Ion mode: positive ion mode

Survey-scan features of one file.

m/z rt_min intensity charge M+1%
176.974 9.17 1.0e1 - -
100.018 9.17 8.1e0 - -
460.200 9.18 1.4e1 - -
102.101 9.19 6.1e0 - -
201.018 9.20 1.5e1 - -
274.851 9.20 6.1e0 - -
115.966 9.21 1.2e1 - -
142.971 9.22 1.3e1 - -
113.969 9.23 4.5e1 - -
183.977 9.23 5.1e0 - -
112.515 9.24 1.4e1 - -
149.943 9.26 8.1e0 - -
110.019 9.27 6.2e1 - -
128.957 9.27 4.8e1 - -
101.041 9.27 6.4e0 - -
141.955 9.28 4.5e1 - -
154.986 9.28 3.1e1 - -
111.525 9.29 3.4e1 - -
115.968 9.29 1.6e1 - -
201.013 9.30 2.1e1 - -
101.059 9.30 8.1e0 - -
185.990 9.32 8.1e0 - -
141.966 9.33 7.0e1 - -
158.002 9.34 2.9e1 - -
139.982 9.34 1.7e1 - -
139.038 9.35 1.1e1 - -
199.990 9.36 1.7e1 - -
201.006 9.37 1.8e1 - -
196.002 9.39 9.1e0 - -
113.967 9.39 4.7e1 - -
144.993 9.40 6.1e0 - -
112.016 9.41 9.2e1 - -
158.009 9.42 2.6e1 - -
101.503 9.42 4.6e0 - -
115.968 9.44 1.4e1 - -
130.005 9.44 1.2e1 - -
241.888 9.45 3.2e1 - -
128.947 9.45 2.9e1 - -
146.981 9.45 6.1e0 - -
176.982 9.47 8.1e0 - -
